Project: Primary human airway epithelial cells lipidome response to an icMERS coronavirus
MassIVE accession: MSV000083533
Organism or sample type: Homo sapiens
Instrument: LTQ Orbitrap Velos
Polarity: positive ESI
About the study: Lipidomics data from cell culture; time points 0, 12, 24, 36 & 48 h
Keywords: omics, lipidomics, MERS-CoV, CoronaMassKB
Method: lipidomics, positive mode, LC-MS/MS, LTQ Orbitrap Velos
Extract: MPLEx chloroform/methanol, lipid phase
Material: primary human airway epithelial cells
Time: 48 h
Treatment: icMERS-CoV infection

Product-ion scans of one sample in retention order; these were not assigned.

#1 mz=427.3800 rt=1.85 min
MZ         height (%)
---------------------
111.103    6
129.091    20
141.154    7
185.132    16
203.135    6
224.860    2
255.313    2
266.981    3
269.147    100
287.283    34
297.252    9
299.129    2
309.193    3
311.030    2
315.237    35
323.193    3
367.068    11
368.179    3
369.151    2
383.272    5
409.191    10
410.260    12

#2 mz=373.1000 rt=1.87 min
MZ         height (%)
---------------------
102.886    6
152.994    10
187.094    11
205.990    7
285.008    18
286.006    8
287.005    58
357.065    100

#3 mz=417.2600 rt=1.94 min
MZ         height (%)
---------------------
233.098    15
260.007    13
303.166    19
305.005    11
311.034    12
329.191    32
341.137    20
354.800    11
357.140    41
358.062    16
371.291    19
374.281    13
375.299    16
380.344    11
382.241    14
387.293    14
387.941    11
397.367    11
399.087    100
400.116    98
401.103    16
415.099    11

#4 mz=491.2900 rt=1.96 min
MZ         height (%)
---------------------
213.202    8
267.108    9
269.017    10
301.285    9
331.242    9
393.124    12
401.774    15
403.178    17
415.330    14
428.240    13
430.840    34
433.200    35
445.744    16
446.654    16
447.343    10
449.220    9
455.230    12
456.308    22
457.380    11
473.249    100
474.170    24
475.226    8

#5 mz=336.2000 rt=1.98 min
MZ         height (%)
---------------------
97.042     9
169.155    19
194.081    7
201.183    9
234.119    8
236.220    7
239.098    8
243.046    11
251.114    17
252.076    15
272.931    7
276.056    13
279.031    9
285.199    5
291.250    7
292.159    12
292.850    7
294.846    10
301.203    36
302.138    6
318.313    62
319.238    100

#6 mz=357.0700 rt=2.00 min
MZ         height (%)
---------------------
113.133    7
115.105    24
123.104    9
133.097    15
167.097    6
209.183    21
227.155    13
245.203    46
267.075    13
268.132    13
269.081    52
283.141    14
287.153    6
295.266    7
297.074    28
299.121    6
311.376    8
313.078    17
314.259    13
338.397    16
339.255    100
340.272    27

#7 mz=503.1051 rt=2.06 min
MZ         height (%)
---------------------
221.132    24
281.076    100
341.173    13
383.271    9
389.001    5
401.266    5
405.179    8
413.705    6
415.178    23
418.160    6
419.065    6
440.062    6
443.141    11
445.129    5
446.228    7
449.542    6
459.136    10
460.900    6
466.742    5
474.973    5
485.173    60
486.194    13

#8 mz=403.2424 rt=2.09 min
MZ         height (%)
---------------------
137.091    8
197.240    9
213.154    7
269.146    9
271.100    8
277.273    8
298.826    10
317.194    7
328.930    11
339.318    14
340.938    9
343.176    11
346.283    7
359.062    28
360.105    9
366.433    8
367.381    15
368.271    8
384.428    11
385.286    100
386.239    29
386.886    6

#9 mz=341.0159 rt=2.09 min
MZ         height (%)
---------------------
105.032    4
109.101    3
110.113    2
181.082    3
183.061    4
209.077    13
249.272    2
259.957    2
261.125    2
324.984    32
341.015    100

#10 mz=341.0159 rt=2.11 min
MZ         height (%)
---------------------
109.111    8
137.063    11
181.157    8
183.110    16
193.185    9
209.176    22
211.037    16
225.981    9
235.198    7
253.202    10
267.236    9
271.195    11
279.296    13
281.068    37
283.179    11
297.050    12
305.231    16
306.270    14
322.083    11
323.169    100
323.882    13
325.130    24

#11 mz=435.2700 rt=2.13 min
MZ         height (%)
---------------------
98.984     100
106.887    4
133.092    4
160.049    4
171.021    4
208.951    12
210.949    28
212.946    9
301.834    5
304.869    4
355.174    4
408.297    5

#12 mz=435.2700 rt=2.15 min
MZ         height (%)
---------------------
210.879    6
253.210    10
263.054    5
281.331    10
313.075    6
320.972    30
322.944    82
324.884    23
333.066    5
354.378    5
361.249    15
373.057    16
373.862    5
374.924    26
375.920    11
377.393    8
389.089    11
391.770    5
399.276    9
417.133    100
418.174    14
419.214    6

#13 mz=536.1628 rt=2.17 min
MZ         height (%)
---------------------
147.064    3
149.044    53
167.054    14
221.083    10
223.062    11
225.041    3
239.093    6
281.049    62
297.081    2
299.060    100
326.963    5
341.015    9
344.974    19
355.067    3
359.026    16
415.034    48
503.105    3

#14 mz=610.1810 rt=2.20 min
MZ         height (%)
---------------------
149.044    17
167.054    4
221.083    25
225.042    3
239.093    15
266.997    4
281.049    13
285.008    27
299.060    20
326.963    1
339.036    1
344.974    5
355.068    100
359.026    1
373.080    2
400.982    11
415.034    9
418.993    7
489.052    2

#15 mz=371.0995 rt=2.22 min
MZ         height (%)
---------------------
106.894    2
123.040    2
142.037    2
149.043    3
150.988    1
198.049    1
215.981    1
225.874    1
234.835    2
241.223    2
266.997    17
268.977    4
281.049    4
285.008    100
290.718    2
299.059    3
339.037    2
355.068    57

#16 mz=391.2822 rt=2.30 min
MZ         height (%)
---------------------
113.105    29
149.048    100
150.133    2
167.016    17
198.077    1
211.112    1
246.975    2
251.110    2
257.097    2
261.169    18
279.164    97
300.977    2
303.183    3
329.178    1
331.104    4
332.365    2
346.336    2
347.234    2
355.436    2
363.039    2
373.193    20
374.217    6

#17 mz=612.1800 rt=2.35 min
MZ         height (%)
---------------------
149.044    24
151.041    6
167.054    6
221.083    25
222.083    6
223.079    12
239.094    16
241.091    7
281.050    11
283.046    8
285.008    22
286.008    11
287.005    19
299.060    15
300.062    7
301.057    15
355.067    63
356.068    32
357.065    100
402.980    14
417.033    11
420.990    9

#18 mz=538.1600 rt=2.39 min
MZ         height (%)
---------------------
149.044    81
150.043    9
151.041    21
167.054    23
221.083    10
223.064    10
281.049    51
282.050    23
283.047    55
299.060    86
300.060    37
301.057    100
343.013    8
344.974    10
345.976    7
346.972    27
359.025    7
361.023    22
415.035    8
416.034    12
417.032    76
505.101    8

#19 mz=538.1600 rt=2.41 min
MZ         height (%)
---------------------
281.067    8
282.053    5
283.036    11
301.058    1
504.151    2
505.142    37
506.114    2
519.316    1
521.108    100
521.810    4

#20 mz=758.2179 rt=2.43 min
MZ         height (%)
---------------------
147.065    5
149.044    61
167.054    20
221.083    40
225.041    27
238.077    3
239.093    23
262.730    3
269.076    3
281.049    54
282.115    3
285.008    12
299.060    100
341.015    41
344.974    15
355.067    43
359.026    77
415.034    49
429.087    16
431.251    3
475.010    4
503.115    4

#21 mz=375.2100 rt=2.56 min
MZ         height (%)
---------------------
191.238    10
253.271    6
257.245    7
265.074    13
277.009    11
277.993    5
291.090    6
301.127    8
303.085    5
311.342    6
315.284    13
316.246    7
317.359    7
329.208    9
330.260    18
331.236    10
340.202    18
347.278    10
357.214    100
358.198    43
359.170    95
367.264    8

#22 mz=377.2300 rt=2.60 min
MZ         height (%)
---------------------
208.243    6
233.177    4
247.157    6
276.345    4
279.054    14
290.299    4
297.185    5
299.110    4
314.324    14
315.253    4
317.117    7
319.216    12
331.161    21
332.356    17
333.229    12
337.270    5
341.216    17
342.314    10
349.318    5
359.183    100
360.174    32
361.256    12

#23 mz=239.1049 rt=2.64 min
MZ         height (%)
---------------------
89.117     3
105.086    8
111.143    3
121.143    2
131.123    8
133.084    14
151.164    3
155.093    2
161.026    5
165.172    4
169.168    2
175.139    3
193.120    17
195.133    6
197.178    3
202.105    2
203.174    11
207.063    4
211.138    11
220.203    13
221.129    100
222.042    4

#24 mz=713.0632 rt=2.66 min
MZ         height (%)
---------------------
526.371    20
594.151    12
606.290    11
622.643    10
641.557    24
651.540    14
653.478    11
657.491    13
664.105    17
669.439    37
676.575    9
677.467    22
678.431    16
691.107    12
693.281    12
694.438    60
695.399    100
696.171    40
701.070    13
702.726    14
704.302    17
705.036    19

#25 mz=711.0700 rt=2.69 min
MZ         height (%)
---------------------
388.132    4
561.289    3
579.363    5
580.566    4
582.386    3
592.374    3
593.490    4
611.283    4
631.318    4
651.415    10
655.191    6
657.202    6
669.503    3
675.372    20
676.394    18
679.418    10
692.409    13
693.465    100
694.445    48
698.320    7
699.936    6
702.558    7

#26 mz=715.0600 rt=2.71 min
MZ         height (%)
---------------------
384.089    5
429.432    7
571.398    9
582.893    8
598.328    7
611.822    6
625.518    6
634.651    6
635.436    6
653.998    5
661.789    8
669.364    8
670.565    19
678.453    5
679.567    34
680.601    19
683.314    7
696.465    32
697.449    100
698.505    24
703.559    9
706.292    11

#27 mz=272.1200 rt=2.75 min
MZ         height (%)
---------------------
90.080     14
98.124     10
116.159    4
141.150    5
156.114    13
170.179    5
174.202    15
190.165    4
197.179    6
198.079    10
208.226    8
212.173    5
214.186    6
216.146    4
226.143    65
227.111    13
236.152    13
237.136    7
240.216    4
252.254    4
254.157    93
255.123    100

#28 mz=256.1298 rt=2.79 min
MZ         height (%)
---------------------
98.096     2
116.106    1
156.137    11
174.148    100
256.130    23

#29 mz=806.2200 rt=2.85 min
MZ         height (%)
---------------------
193.021    2
337.355    1
579.260    1
603.625    4
620.735    4
621.576    23
622.331    4
623.319    3
683.799    1
701.669    6
707.620    1
708.719    2
746.595    1
761.513    1
769.337    2
770.384    5
771.276    100
772.233    3
788.588    25
789.323    52
790.231    1
796.304    1

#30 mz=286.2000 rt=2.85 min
MZ         height (%)
---------------------
142.086    1
166.199    1
174.203    2
179.190    2
198.246    2
208.218    4
211.207    3
222.208    7
226.045    3
230.068    4
239.252    5
240.146    35
241.141    10
242.173    2
244.986    1
250.199    4
254.164    3
258.155    6
267.112    4
268.153    79
269.144    100
269.978    3

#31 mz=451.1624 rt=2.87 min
MZ         height (%)
---------------------
331.158    5
339.189    1
369.302    1
377.179    2
387.248    54
388.063    1
395.114    100
395.802    4
406.319    3
433.226    49
434.115    2
442.848    3

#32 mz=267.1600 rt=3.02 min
MZ         height (%)
---------------------
123.154    19
151.076    4
169.086    38
179.219    4
181.142    4
183.073    5
185.103    4
189.195    4
193.167    5
197.197    4
203.101    14
207.163    12
209.152    20
211.127    5
221.169    18
223.192    4
225.192    10
231.245    17
235.164    4
239.286    6
249.144    100
250.151    6

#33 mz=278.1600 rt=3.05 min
MZ         height (%)
---------------------
94.914     8
106.893    11
121.088    12
122.097    8
123.079    9
135.139    7
139.073    11
146.029    7
164.106    37
174.148    100
178.120    11
201.045    8
204.226    9
214.140    22
222.073    7
236.069    10
242.856    7
246.729    8
255.174    7
260.163    42
261.281    9
270.058    9

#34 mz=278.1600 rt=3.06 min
MZ         height (%)
---------------------
99.101     5
125.056    6
143.100    12
149.172    6
151.849    11
164.178    8
165.049    5
169.134    7
192.172    5
202.159    6
204.198    22
214.222    25
215.167    35
218.165    12
232.237    8
233.061    11
236.270    6
243.206    41
246.187    14
249.294    5
260.259    100
261.229    36

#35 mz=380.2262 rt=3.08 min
MZ         height (%)
---------------------
131.069    4
162.126    3
180.137    85
191.068    4
198.148    9
238.178    37
278.113    53
292.159    5
292.194    7
320.152    14
336.155    100
359.744    3
362.200    10

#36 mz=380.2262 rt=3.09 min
MZ         height (%)
---------------------
113.081    6
180.176    10
239.038    13
264.275    7
267.215    6
278.149    13
282.168    7
292.188    27
306.153    6
320.264    26
322.277    11
329.296    6
334.263    25
336.185    35
344.263    8
345.179    14
348.237    7
352.352    7
362.264    100
363.179    54
371.159    20
371.808    12

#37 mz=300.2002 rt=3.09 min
MZ         height (%)
---------------------
99.044     13
111.043    12
126.952    100
133.085    20
136.061    49
137.096    13
165.089    14
166.125    7
174.148    44
175.009    8
217.079    24
218.083    89
256.135    20
259.819    8
283.154    11

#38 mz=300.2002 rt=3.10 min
MZ         height (%)
---------------------
136.052    2
179.087    3
184.097    2
185.154    2
212.151    2
213.107    2
217.133    7
218.045    20
224.750    2
228.054    2
237.114    2
238.099    2
240.186    3
242.137    2
252.209    2
254.166    2
255.209    3
264.168    2
265.176    3
268.128    5
282.178    18
283.135    100

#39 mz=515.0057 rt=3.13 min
MZ         height (%)
---------------------
104.992    36
186.994    100
268.997    53

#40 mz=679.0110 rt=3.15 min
MZ         height (%)
---------------------
104.992    11
186.994    43
268.997    100
350.999    2

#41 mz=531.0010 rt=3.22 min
MZ         height (%)
---------------------
104.992    10
120.966    2
120.987    1
144.984    18
186.994    26
202.968    4
203.064    6
226.986    100
241.002    2
268.997    24
284.971    1
308.990    2

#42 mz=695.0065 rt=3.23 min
MZ         height (%)
---------------------
104.991    5
128.952    2
144.984    5
186.994    14
202.967    3
203.063    3
226.986    100
239.293    1
241.002    1
268.997    55
284.970    7
285.067    2
308.989    9
367.077    2
370.247    1
390.993    10
449.163    1
514.998    2
533.403    1
572.051    1

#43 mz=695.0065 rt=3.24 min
MZ         height (%)
---------------------
473.014    1
486.972    3
515.116    2
530.020    1
531.044    25
612.968    9
635.757    1
637.022    37
637.963    1
649.139    2
650.988    100
651.647    3

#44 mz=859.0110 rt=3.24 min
MZ         height (%)
---------------------
531.140    3
637.162    1
640.362    1
651.091    6
695.120    14
733.165    1
761.166    2
771.480    2
777.098    15
783.068    11
798.891    4
799.894    1
801.095    38
813.496    3
815.030    100
815.981    3
818.131    1
823.499    1
830.086    2
837.076    5

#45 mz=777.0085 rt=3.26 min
MZ         height (%)
---------------------
385.171    2
405.231    2
531.041    2
555.033    2
569.078    8
575.350    2
589.479    2
613.137    23
641.202    2
675.051    4
687.873    6
695.090    17
701.113    13
717.263    3
718.134    4
719.042    47
726.060    2
731.323    4
732.994    100
734.021    2
747.769    5
759.487    7

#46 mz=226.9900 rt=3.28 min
MZ         height (%)
---------------------
62.963     13
123.082    1
144.961    100
145.867    2
167.119    1
169.121    8
191.207    3
194.208    1
195.049    3
209.152    12

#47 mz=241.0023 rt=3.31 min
MZ         height (%)
---------------------
104.992    100
106.906    19
128.866    19
144.984    27
179.876    20
209.078    60
217.081    70
219.089    19
229.979    23

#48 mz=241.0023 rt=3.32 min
MZ         height (%)
---------------------
55.033     3
77.108     19
105.046    7
123.159    2
131.093    2
139.131    2
140.964    2
145.027    10
149.160    4
157.145    4
159.097    83
160.121    2
177.197    2
187.163    5
203.888    3
205.240    5
209.069    12
216.990    2
223.093    100
223.909    4
227.040    79
227.962    5

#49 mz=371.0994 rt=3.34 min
MZ         height (%)
---------------------
91.057     2
128.952    4
149.044    4
167.055    1
266.997    15
268.977    3
281.050    4
285.008    100
299.060    6
339.034    2
355.068    63

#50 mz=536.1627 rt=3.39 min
MZ         height (%)
---------------------
128.953    1
147.065    3
149.044    51
167.054    13
221.083    11
223.062    11
225.042    3
239.094    6
281.049    61
283.028    1
297.082    2
299.060    100
326.963    5
341.016    8
344.974    19
355.067    2
359.026    15
415.034    47
503.104    3

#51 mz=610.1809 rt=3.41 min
MZ         height (%)
---------------------
91.057     2
128.953    8
147.064    3
149.044    42
167.055    13
221.083    50
225.042    6
239.093    31
266.997    12
268.977    4
281.049    27
285.008    92
299.060    47
326.963    3
339.036    2
341.017    2
344.974    12
355.068    100
359.027    3
400.982    24
415.033    10
418.993    15

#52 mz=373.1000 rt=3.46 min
MZ         height (%)
---------------------
119.152    2
128.952    5
149.044    4
155.053    2
171.101    2
202.070    2
208.809    1
267.003    2
267.760    2
268.000    2
268.995    13
270.972    2
283.044    2
285.008    24
285.175    2
286.007    17
287.005    100
301.057    8
357.066    85

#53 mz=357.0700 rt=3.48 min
MZ         height (%)
---------------------
91.057     2
128.953    2
144.926    3
266.997    4
267.996    4
268.995    11
269.976    1
270.973    1
285.008    23
286.008    25
287.005    72
341.034    3
357.065    100

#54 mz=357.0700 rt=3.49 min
MZ         height (%)
---------------------
115.082    1
133.077    1
245.219    4
266.990    26
267.958    25
268.973    100
269.846    3
271.092    3
275.040    2
283.202    1
285.050    3
286.020    1
287.021    5
323.258    2
325.190    1
339.190    11
340.116    2
341.117    9
342.029    1

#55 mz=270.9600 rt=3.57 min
MZ         height (%)
---------------------
108.975    6
123.122    14
133.042    8
137.131    7
140.139    9
155.059    6
163.175    5
175.125    10
189.098    14
197.063    28
198.848    7
205.200    7
211.217    9
213.102    6
225.158    51
227.130    32
234.185    18
236.020    5
243.265    10
252.167    33
253.238    100
254.149    15

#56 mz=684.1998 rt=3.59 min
MZ         height (%)
---------------------
149.044    32
167.054    7
207.030    3
221.083    37
223.061    5
225.042    28
239.093    23
266.990    2
281.050    12
285.008    20
295.102    3
299.060    17
341.015    57
342.996    2
355.068    63
359.026    100
400.981    11
415.035    3
418.993    8
429.086    38
475.000    6
518.633    2

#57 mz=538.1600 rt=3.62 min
MZ         height (%)
---------------------
149.044    77
150.043    9
151.041    23
167.055    18
221.083    11
223.063    12
225.057    8
281.049    54
282.049    26
283.046    61
299.060    85
300.060    39
301.057    100
343.013    9
344.973    11
345.975    8
346.972    26
359.024    10
361.024    21
415.032    10
416.034    13
417.032    76

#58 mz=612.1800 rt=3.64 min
MZ         height (%)
---------------------
149.044    26
167.054    7
221.083    29
222.083    9
223.079    10
239.093    18
241.091    8
281.049    11
282.049    6
283.046    10
285.008    22
286.008    10
287.005    21
299.060    17
300.061    7
301.057    17
355.068    64
356.068    37
357.065    100
402.980    14
417.032    14
420.991    9

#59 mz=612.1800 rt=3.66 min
MZ         height (%)
---------------------
221.098    4
222.144    2
223.140    2
281.109    6
282.174    3
283.037    3
355.097    70
356.104    35
357.077    100
357.882    2
371.154    2
372.185    2
373.094    6
417.125    2
491.142    3
568.269    1
577.528    2
579.251    11
594.143    4
595.223    8
602.905    1
604.006    1

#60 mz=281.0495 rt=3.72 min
MZ         height (%)
---------------------
87.027     19
123.104    4
165.174    5
173.140    3
175.162    4
177.130    5
193.153    5
207.137    5
209.075    3
217.151    6
221.164    8
223.188    6
225.179    4
235.169    16
237.186    6
239.116    3
245.245    11
249.099    11
253.231    10
262.263    4
263.205    100
264.724    5

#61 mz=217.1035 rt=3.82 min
MZ         height (%)
---------------------
98.086     34
99.119     10
111.072    8
113.043    14
116.088    36
117.126    11
138.080    23
155.106    18
156.078    32
157.161    7
160.098    11
170.152    21
171.132    11
172.039    38
173.041    16
175.205    18
185.153    10
187.042    20
189.148    11
198.210    8
199.063    100
200.087    13

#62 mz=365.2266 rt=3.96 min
MZ         height (%)
---------------------
100.093    26
165.125    6
203.123    6
209.248    7
221.251    7
233.220    7
265.117    6
266.200    14
267.203    8
277.225    8
282.218    8
291.297    11
303.201    6
305.243    12
307.296    19
319.288    16
321.066    11
329.306    28
333.214    9
347.229    100
348.263    12
356.309    14

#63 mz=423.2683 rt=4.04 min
MZ         height (%)
---------------------
100.110    17
101.040    19
207.228    8
236.225    10
293.206    7
294.227    6
295.275    13
309.208    9
321.325    8
333.005    9
335.412    8
345.362    8
349.357    10
363.276    27
365.062    7
379.170    12
381.152    7
387.377    12
393.189    8
405.273    100
406.204    27
415.011    55
